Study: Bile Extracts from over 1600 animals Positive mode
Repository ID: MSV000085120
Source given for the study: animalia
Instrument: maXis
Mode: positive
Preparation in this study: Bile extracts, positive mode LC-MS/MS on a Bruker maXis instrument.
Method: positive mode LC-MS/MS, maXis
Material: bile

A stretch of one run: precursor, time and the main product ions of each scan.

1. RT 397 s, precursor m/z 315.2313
105.0780   267
117.0754   659
119.0910   316
129.0754   438
131.0903   999
133.1082   330
143.0882   391
145.1045   797
159.1183   256
171.1208   335
173.1355   292
185.1404   347
187.1434   244
199.1501   324

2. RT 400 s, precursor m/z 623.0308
265.0079   103
283.0176   226
289.9417   118
331.9534   109
341.3036   133
393.9730   205
413.9724   114
415.9681   167
455.9892   212
475.9947   258
477.9888   370
540.0061   999
558.0195   406
623.0326   939

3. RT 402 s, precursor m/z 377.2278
109.1142   61
124.0357   55
129.0787   57
133.1120   54
145.0907   66
157.0811   52
159.0715   56
159.1184   75
181.0403   51
199.1510   54
219.0798   58
343.2131   53
375.2508   126
377.2256   999

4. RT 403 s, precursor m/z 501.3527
109.1049   53
110.0347   75
115.0346   53
137.0496   52
175.1590   68
176.9915   98
199.0814   51
211.1078   55
222.0642   53
327.1150   50
378.1779   58
434.2397   81
458.2103   52
501.3519   999

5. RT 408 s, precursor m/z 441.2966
99.0659   49
125.0078   77
180.0936   68
187.1160   49
187.1535   51
285.0979   49
289.2250   54
300.1295   47
332.1892   49
402.1393   47
425.2842   51
441.2965   999

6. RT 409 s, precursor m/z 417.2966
95.0942   89
98.9934   80
117.0757   136
131.0914   93
133.1100   61
136.0811   126
143.0572   96
143.0880   66
145.0939   118
155.0854   94
185.1369   119
195.1084   80
225.1699   65
417.2966   999

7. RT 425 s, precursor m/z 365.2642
131.0857   49
133.1080   52
137.1508   57
147.1235   72
197.1556   64
217.1421   43
333.2389   42
365.2625   999

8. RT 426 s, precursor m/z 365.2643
95.0956   40
107.0929   41
127.0553   40
157.0207   36
164.1164   39
263.2098   36
267.0646   32
279.1671   36
333.2472   32
363.2334   42
365.2635   999

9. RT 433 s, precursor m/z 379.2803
117.0811   47
131.0789   43
147.0495   39
167.0177   38
176.1651   48
184.0764   42
207.0027   38
223.1429   36
265.2680   47
323.2747   36
348.2915   39
377.2484   53
377.2739   60
379.2795   999

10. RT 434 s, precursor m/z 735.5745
184.0758   468
185.0786   30
325.2154   11
373.1927   12
373.2158   16
379.2808   999
380.2835   235
381.2371   18
381.2883   45
383.2546   11

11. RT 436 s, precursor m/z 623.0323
289.9458   87
290.9284   82
331.9481   88
393.9743   283
413.9731   104
415.9737   145
455.9866   217
457.9809   96
475.9950   234
477.9910   455
540.0082   999
541.0027   86
558.0172   336
623.0301   940

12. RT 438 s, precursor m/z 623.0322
289.9465   112
331.9522   168
351.9644   111
393.9666   157
413.9739   122
415.9722   129
455.9848   213
457.9770   87
475.9918   256
477.9896   395
540.0060   999
541.0192   87
558.0118   308
623.0285   924

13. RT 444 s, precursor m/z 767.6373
184.0763   193
185.0791   11
395.3109   999
396.3152   269
397.3184   39

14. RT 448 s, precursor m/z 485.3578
104.1122   36
143.0879   33
145.1027   37
184.0759   57
250.2323   38
283.2510   34
284.2722   80
465.2477   53
469.3867   35
483.3072   37
485.3593   999

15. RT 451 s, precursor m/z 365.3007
98.0695   49
100.0771   54
105.0809   77
149.0989   62
229.9621   63
345.2843   52
363.2820   248
365.3040   999

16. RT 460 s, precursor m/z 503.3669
177.0536   25
179.0595   14
184.0790   36
238.0364   14
365.2867   16
387.2792   17
467.3440   19
485.2752   41
485.3591   377
486.3606   74
487.3667   22
501.3124   20
501.3541   69
503.3696   999

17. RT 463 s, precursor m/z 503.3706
179.0683   43
184.0731   89
202.9615   40
219.0638   39
238.1137   44
467.3510   41
485.2675   40
485.3543   275
486.2877   43
486.3548   59
500.2830   40
501.3321   43
503.3671   999

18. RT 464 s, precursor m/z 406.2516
119.0901   46
134.1029   6
181.0907   7
184.0794   10
195.1125   5
196.0461   5
196.1149   218
197.0865   6
197.1171   31
211.1333   8
391.2142   5
391.2346   6
406.2508   999

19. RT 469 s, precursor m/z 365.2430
105.0753   264
109.1064   195
131.0935   189
133.1059   235
143.0854   193
145.1044   999
147.1215   397
157.1020   190
159.1212   602
171.1209   157
173.1345   151
187.1493   138
199.1536   415
365.2460   276

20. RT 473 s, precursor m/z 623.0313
289.9474   102
331.9566   110
351.9613   132
393.9702   216
413.9751   218
415.9684   135
455.9818   232
457.9854   131
475.9942   263
477.9906   410
540.0033   957
541.0100   172
558.0143   395
623.0297   999

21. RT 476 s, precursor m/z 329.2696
96.0891   13
104.1135   15
125.0045   104
149.1386   16
161.1392   14
184.0191   15
184.0761   999
185.0781   66
228.2363   46
233.0365   16
264.2679   571
265.2688   145
266.2824   16
327.0795   37

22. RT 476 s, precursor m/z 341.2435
107.0936   61
125.0048   207
131.0890   61
145.1052   61
147.1223   32
173.1373   53
181.1055   37
184.0757   999
185.0791   180
186.0827   54
187.1545   33
215.1824   46
264.2694   423
265.2726   356

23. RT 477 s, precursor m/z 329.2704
95.0899   20
109.1096   16
125.0050   76
153.0737   16
184.0339   53
184.0761   999
185.0793   115
186.0858   15
228.2327   27
233.0405   17
264.2698   612
265.2703   116
286.2790   19
327.0799   18

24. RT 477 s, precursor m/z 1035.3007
184.0721   16
514.4568   29
515.4392   22
638.4485   231
639.4593   102
640.4293   21
697.3433   36
697.5239   999
698.3274   19
698.3694   18
698.4252   51
698.5270   407
699.5342   114
700.5398   18

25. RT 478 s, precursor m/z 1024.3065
184.0762   999
185.0779   43
186.0867   36
638.4307   48
638.4684   41
639.4526   34
675.4636   41
675.5394   271
676.5453   109
697.3829   27
697.5250   372
698.5316   163
699.5251   27
699.5462   34

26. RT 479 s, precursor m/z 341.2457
98.9928   35
109.1089   32
121.1062   42
125.0037   136
131.0892   59
147.1251   51
184.0759   999
185.0783   216
186.0924   49
209.1388   40
228.2328   51
264.2715   384
265.2712   233
266.2777   44

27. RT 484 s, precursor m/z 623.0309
289.9455   101
331.9548   133
351.9543   84
393.9732   178
413.9730   124
415.9686   116
455.9919   132
457.9697   95
475.9837   156
477.9879   372
540.0052   999
541.0071   120
558.0049   213
623.0333   682

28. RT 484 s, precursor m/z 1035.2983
184.0757   39
514.4556   43
515.4648   41
638.4559   229
639.3969   34
639.4457   96
697.2750   37
697.5206   999
698.4266   73
698.5289   420
699.3954   36
699.4566   47
699.5285   93
765.5349   36

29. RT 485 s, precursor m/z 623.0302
289.9374   91
331.9492   141
393.9718   226
413.9811   137
415.9729   191
455.9888   214
457.9814   85
475.9938   217
477.9877   432
478.9568   82
540.0053   999
541.0023   127
558.0197   328
623.0313   779

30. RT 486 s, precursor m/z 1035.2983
184.0725   39
431.3875   32
514.4837   34
638.4503   252
639.3824   28
639.4555   93
640.4420   31
697.3541   46
697.5255   999
698.5261   281
699.5034   92
699.5333   90
700.5213   28
765.4911   29

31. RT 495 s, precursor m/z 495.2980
158.9712   49
184.0809   67
196.9876   39
242.2911   69
256.0612   47
264.2797   40
280.8581   38
335.2187   42
495.3012   999

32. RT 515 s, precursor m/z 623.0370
289.9524   79
331.9439   130
393.9715   336
413.9517   96
413.9806   121
415.9710   155
455.9724   139
475.9905   238
477.9826   449
540.0045   999
541.0151   166
558.0148   344
621.4178   88
623.0289   793

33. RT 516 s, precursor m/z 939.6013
184.0749   17
200.9562   17
216.9233   24
226.9461   34
264.2487   21
336.9190   18
460.2743   21
653.4726   19
661.4050   20
697.5289   16
711.5215   18
937.5275   19
937.5872   32
939.5992   999

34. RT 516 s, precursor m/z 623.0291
290.9359   96
331.9510   146
353.9603   139
393.9745   223
413.9775   352
415.9728   135
455.9883   335
457.9685   97
475.9991   301
477.9879   291
540.0040   999
541.0097   97
558.0187   274
623.0334   876

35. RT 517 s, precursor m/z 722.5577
146.1190   18
146.9848   19
147.9908   17
184.0748   614
185.0807   45
200.9529   33
216.9276   19
485.3543   21
518.4589   21
720.3734   18
720.4807   29
720.5267   22
720.6178   33
722.5543   999

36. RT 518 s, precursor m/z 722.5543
140.0594   24
158.9664   31
174.9473   27
183.9097   24
184.0761   728
185.0842   51
200.9517   30
226.9422   39
542.4893   29
653.5026   36
719.4753   34
720.4888   29
720.5838   28
722.5564   999

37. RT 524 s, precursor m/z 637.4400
158.9638   71
162.0535   53
200.9594   54
226.9436   120
226.9609   131
283.2523   76
294.8849   59
311.2470   64
329.1397   57
355.2579   57
362.8466   68
634.4842   57
635.4184   98
637.4456   999

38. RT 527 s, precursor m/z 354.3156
115.1015   58
144.0831   104
282.1059   53
354.3123   999

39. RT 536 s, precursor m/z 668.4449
200.9488   29
222.1286   25
226.9582   74
371.1931   28
469.3449   33
532.2366   27
532.2742   24
532.4691   999
533.3740   30
533.4760   349
534.4763   44
665.3805   51
665.4739   343
666.4826   206

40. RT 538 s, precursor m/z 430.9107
119.0557   78
158.9651   999
158.9956   87
163.1761   83
165.0524   86
165.0991   330
166.1000   85
177.0944   81
201.1261   115
204.1185   94
205.1230   196
206.1290   124
226.9522   452
429.3774   89

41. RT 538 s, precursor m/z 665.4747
158.9673   57
184.8866   66
200.9464   50
204.1034   49
226.9526   155
495.2892   39
532.4667   540
533.4784   153
647.4623   64
662.4912   51
662.5242   41
663.4608   65
663.4930   72
665.4728   999

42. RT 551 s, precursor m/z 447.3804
107.0904   106
135.0837   318
136.0902   42
139.0769   88
147.0842   39
151.0842   52
163.0782   307
165.0953   999
166.1020   51
181.0876   150
191.1097   96
205.1241   81
429.3687   106
430.3648   49

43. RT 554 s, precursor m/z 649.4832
147.0449   38
186.0673   26
204.0934   59
204.1158   182
309.2177   30
325.1901   21
327.1877   24
373.2136   23
468.3519   293
469.3590   125
470.3591   24
646.5100   33
647.5010   139
649.4772   999

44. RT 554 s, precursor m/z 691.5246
147.1163   19
184.0763   235
185.0846   20
216.9310   29
226.9513   41
351.2702   22
407.2487   38
411.2523   23
461.3129   52
468.3360   19
688.5197   20
689.4269   40
689.5159   206
691.5283   999

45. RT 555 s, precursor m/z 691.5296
153.0462   34
184.0735   188
193.1262   31
216.9226   60
226.9317   45
226.9575   127
324.1315   34
351.2580   66
590.4912   40
663.4947   38
688.4562   34
688.5291   50
689.5245   243
691.5324   999

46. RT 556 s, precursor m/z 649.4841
164.9377   61
204.1178   98
226.9545   63
264.2697   68
337.2299   65
468.3623   222
469.3699   192
596.4308   52
631.4969   51
646.4882   55
646.5505   92
647.4638   197
647.5274   316
649.4799   999

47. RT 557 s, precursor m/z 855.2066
184.0731   25
200.9609   24
216.9225   37
226.9488   55
253.1130   27
300.0625   31
325.2070   29
355.0849   34
356.0642   31
357.0693   33
851.5771   28
852.6159   30
853.6187   50
855.2076   999

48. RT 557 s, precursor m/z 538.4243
134.0649   124
149.1021   48
228.1374   46
254.1122   95
255.1208   42
256.1314   96
268.1315   181
299.0598   47
492.3899   56
505.3793   52
520.3222   135
520.4155   999
521.4140   425
522.4182   112

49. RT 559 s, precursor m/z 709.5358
121.1072   65
158.9716   83
200.9526   91
226.9411   63
353.2006   98
369.2591   87
425.2584   74
468.3392   97
529.4539   62
693.4665   64
706.5242   87
707.3932   112
707.4951   505
709.5309   999

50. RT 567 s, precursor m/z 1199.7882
216.9232   17
226.9556   17
355.0885   20
531.3571   17
671.5400   16
771.4350   15
841.3858   15
842.3904   17
893.4395   16
1197.7473   19
1199.7831   999

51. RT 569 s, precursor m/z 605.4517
200.9546   372
223.1187   51
233.1544   45
270.9819   43
281.1551   42
323.1958   129
325.2109   999
326.1776   105
326.2113   345
327.2288   139
328.2297   58
603.4633   75

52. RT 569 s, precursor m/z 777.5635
147.0473   106
148.0479   51
184.0818   71
200.9572   175
226.9328   47
226.9586   102
325.2165   43
331.1928   63
332.1312   85
332.1951   671
333.2023   141
334.1890   67
420.8706   42
777.5657   999

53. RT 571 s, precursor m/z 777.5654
146.9853   167
147.0470   266
184.0793   190
200.9582   481
213.0155   136
216.9225   137
226.9545   140
332.1462   160
332.1953   999
333.2008   128
368.8763   101
638.4829   103
639.4998   113
640.4861   137

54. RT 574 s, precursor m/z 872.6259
158.9694   48
216.9175   48
226.9528   120
323.2047   31
663.5036   29
804.3597   30
804.4153   44
804.6332   999
805.4282   30
805.5404   63
805.6375   552
806.5524   66
806.6446   120
807.6426   43

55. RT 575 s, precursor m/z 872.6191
158.9704   44
226.9511   126
294.9372   39
430.9121   30
749.4719   31
804.3947   49
804.4958   73
804.6351   999
805.4748   36
805.6376   525
806.6136   105
806.6617   78
807.6281   48
826.6243   41

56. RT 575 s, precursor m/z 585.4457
107.9627   34
135.0096   45
158.9701   55
176.0701   42
216.9272   33
226.9493   89
240.2517   35
244.9808   51
301.1839   59
469.5628   38
476.0142   37
529.3770   100
530.3892   54
585.4437   999

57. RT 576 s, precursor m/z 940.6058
216.9241   46
226.9506   138
270.9710   30
362.9330   41
430.8893   30
640.4855   29
804.4958   73
804.5214   87
804.6347   999
805.2529   35
805.5139   56
805.6312   372
806.6393   90
807.6541   53

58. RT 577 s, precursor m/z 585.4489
158.9706   105
175.0390   75
184.8877   77
208.9597   54
216.9253   49
226.9522   187
242.8559   48
296.8565   48
301.2112   131
302.2184   50
310.8259   66
427.0547   48
529.3918   74
585.4485   999

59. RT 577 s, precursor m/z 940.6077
158.9664   103
200.9525   58
216.9222   52
226.9560   238
294.9186   49
294.9408   69
336.9232   69
362.9326   70
804.5121   148
804.6325   999
805.5164   64
805.6313   528
806.5339   100
806.6158   108

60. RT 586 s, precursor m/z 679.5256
158.9735   75
184.0751   114
200.9518   333
204.1151   62
216.9231   83
226.9523   69
270.9685   101
381.1624   60
439.1866   65
495.2663   160
551.3212   199
552.3305   89
647.4666   106
679.5271   999

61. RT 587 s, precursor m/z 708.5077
495.2651   803
496.2557   257
551.3215   999
552.3242   530
607.2642   139
607.3885   876
608.3715   262
608.3969   254
609.4011   181
639.5070   159
663.4228   281
663.4519   329
664.4371   140
705.5397   171

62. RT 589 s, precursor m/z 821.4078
158.9676   104
216.9129   22
226.9524   91
463.2128   21
615.4786   31
616.4930   32
685.2230   46
685.4330   999
686.2502   24
686.4360   429
687.4235   81
726.4480   26
818.6245   40
818.6804   27

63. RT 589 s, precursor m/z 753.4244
158.9668   33
379.1128   29
551.3079   34
607.3849   34
615.3325   33
615.4954   440
616.4725   132
617.4911   63
685.2798   33
685.4329   999
686.3221   36
686.4369   426
687.4376   120
751.5167   30

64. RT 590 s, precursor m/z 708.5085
439.2015   183
495.1627   112
495.2029   116
495.2629   999
496.2647   342
551.2647   114
551.3232   759
552.3244   411
607.3928   402
608.3820   324
641.5043   142
663.4537   279
664.4542   133
705.5352   149

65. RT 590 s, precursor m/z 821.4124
158.9650   179
216.9148   43
226.9533   189
463.2139   57
615.4855   56
685.2182   43
685.4330   999
686.4241   376
687.4426   75
691.4953   41
703.4444   58
818.5657   50
818.6434   155
819.6511   74

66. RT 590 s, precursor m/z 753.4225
216.9205   59
226.9375   90
343.1500   58
614.4844   59
615.4216   89
615.4936   647
616.4425   98
616.4951   400
617.5070   173
685.3621   353
685.4352   999
686.3467   86
686.4386   365
687.4550   112

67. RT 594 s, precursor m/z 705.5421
158.9655   143
200.9618   39
226.9548   318
362.8897   33
362.9309   35
439.2061   34
495.2666   152
551.3307   221
607.3799   100
641.4521   57
641.5005   102
663.4581   41
703.5540   69
705.5434   999

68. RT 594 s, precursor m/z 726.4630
588.5329   56
589.4910   25
589.5309   20
685.1923   12
685.2503   26
685.4339   999
686.2414   13
686.4385   453
687.4452   116
688.4373   16
703.4450   12
726.4551   15

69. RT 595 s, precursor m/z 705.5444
158.9660   206
200.9409   58
226.9535   493
362.8757   49
362.9257   69
495.2094   86
495.2598   170
551.3329   202
552.3263   60
607.3787   158
641.4685   155
641.5146   222
663.4390   114
705.5440   999

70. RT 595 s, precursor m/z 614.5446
135.0007   53
158.9734   106
216.9245   132
217.0211   51
226.9504   63
239.0943   49
247.0572   54
270.9865   50
344.2167   72
351.0224   52
553.4368   50
611.5533   78
612.4795   58
614.5378   999

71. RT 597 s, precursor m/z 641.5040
107.0904   408
132.9840   428
134.0204   423
162.0578   372
200.9562   999
311.0164   459
327.2338   443
337.2727   362
341.2989   515
573.4749   352
639.4853   657

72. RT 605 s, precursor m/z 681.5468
135.0097   125
158.9677   99
200.9562   122
205.9615   104
216.8763   108
216.9332   153
226.9559   287
232.8662   96
270.9785   154
614.5212   102
615.4620   130
679.4861   144
679.5188   181
681.5401   999

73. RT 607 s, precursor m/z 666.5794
158.9678   323
190.9275   60
200.9427   70
200.9685   80
226.9547   612
270.9830   56
294.9419   82
295.0833   56
301.1689   54
336.9225   62
338.1119   77
394.8730   56
602.5453   111
666.5776   999

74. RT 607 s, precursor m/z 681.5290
123.0803   130
135.0032   161
217.9878   119
226.9242   120
226.9544   310
270.9794   182
496.2616   125
615.5012   194
616.4941   119
678.4969   142
679.4667   191
679.5214   206
679.5630   181
681.5378   999

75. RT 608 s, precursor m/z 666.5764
135.0051   126
158.9633   148
226.9552   471
260.9512   74
270.9748   94
294.9330   94
300.2885   87
324.9018   75
337.1111   88
362.9176   120
599.4581   72
663.5411   69
664.5188   82
666.5755   999

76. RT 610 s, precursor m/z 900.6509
158.9666   113
216.9275   88
226.9480   188
284.9137   40
294.9333   48
362.9254   76
420.8772   65
832.5266   81
832.6630   999
833.5687   108
833.6578   545
834.6125   49
834.6752   159
835.6782   54

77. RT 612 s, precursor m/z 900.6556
158.9589   62
194.1394   33
216.9187   44
226.9522   198
362.9223   33
667.6061   34
832.3095   40
832.5043   101
832.6685   999
833.6762   562
834.6512   135
835.6655   73
854.6367   55
865.7162   33

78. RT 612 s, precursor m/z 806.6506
146.9863   79
163.1543   34
200.9605   55
216.8991   31
226.9548   146
252.2265   33
264.2656   213
301.2147   31
331.3435   37
459.3458   30
625.5171   60
667.5289   61
736.5551   33
806.6496   999

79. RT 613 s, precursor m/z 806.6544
146.9879   41
158.9675   45
226.9468   48
264.2350   43
264.2698   183
282.2896   36
294.9239   39
300.9999   37
625.5131   31
741.5178   30
803.5449   30
804.6224   33
804.6703   32
806.6509   999

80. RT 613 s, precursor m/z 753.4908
158.9638   60
226.9433   52
367.2297   44
398.3673   35
614.4910   48
617.4020   100
617.5087   999
617.6954   35
618.4276   118
618.5139   417
618.9665   39
619.5341   105
684.6225   41
751.6132   39

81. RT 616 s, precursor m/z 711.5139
200.9508   25
327.2289   73
361.2570   25
401.2691   37
642.5784   87
643.1229   33
643.3517   36
643.5258   999
644.3843   45
644.5273   449
645.5353   166
707.5707   39
709.5563   38
709.6047   36

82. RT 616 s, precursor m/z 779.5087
157.0851   33
158.9709   136
200.9556   50
226.9501   58
258.9348   32
347.2139   32
640.5696   29
642.5690   32
643.4548   182
643.5246   999
644.5238   480
645.5350   158
651.5437   37
752.6588   32

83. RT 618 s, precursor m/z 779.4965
147.1222   47
158.9684   59
216.9143   64
226.9441   83
243.9447   52
327.2100   43
336.9313   44
413.1949   77
415.1924   42
642.5462   56
642.5866   64
643.5189   999
644.5253   377
645.5267   154

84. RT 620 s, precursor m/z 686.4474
167.0563   51
216.9178   69
225.0509   83
339.2777   55
355.0569   54
359.0412   62
361.2627   53
617.3721   71
617.4316   244
617.5105   999
618.3945   86
618.5148   533
619.5236   159
686.4380   463

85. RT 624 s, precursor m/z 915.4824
158.9354   37
158.9676   322
200.9529   71
226.9516   999
227.9602   42
228.9514   30
244.9736   43
294.9457   115
295.9525   28
397.9422   28
587.3552   32
643.5139   37
781.5694   28
782.5298   28

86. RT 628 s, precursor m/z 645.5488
118.9746   59
176.0350   57
216.9105   81
243.9474   57
275.1278   70
301.1480   67
373.2327   66
457.3945   62
587.5000   56
642.5612   109
643.5389   430
645.5430   999

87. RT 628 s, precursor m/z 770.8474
146.9898   39
158.9393   39
158.9688   273
184.0721   35
200.9511   43
216.9231   41
226.9527   999
227.9510   43
294.9412   124
362.9145   115
401.1226   36
401.2235   83
501.0188   42
767.5676   41

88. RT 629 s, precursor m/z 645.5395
158.9628   48
216.9245   77
223.9840   53
226.9332   55
228.9342   48
511.2944   51
575.5043   56
576.4760   54
642.5801   490
643.3375   54
643.4613   81
643.5241   257
643.5818   452
645.5414   999

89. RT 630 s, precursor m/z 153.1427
96.0929   93
113.0868   55
125.1097   116
153.1441   999

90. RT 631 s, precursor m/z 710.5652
200.9548   28
216.9230   24
226.9532   45
361.2622   16
495.2415   16
642.4362   60
642.5737   999
643.2924   18
643.4058   23
643.5822   356
644.5880   142
645.5209   19
707.5685   20
708.5251   15

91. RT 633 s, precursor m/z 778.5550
158.9604   14
200.9562   22
226.9546   17
231.0942   13
407.2366   13
642.4347   52
642.5782   999
643.4083   22
643.5773   423
644.5799   103
645.5527   25
645.5898   18
722.5858   12
776.5728   18
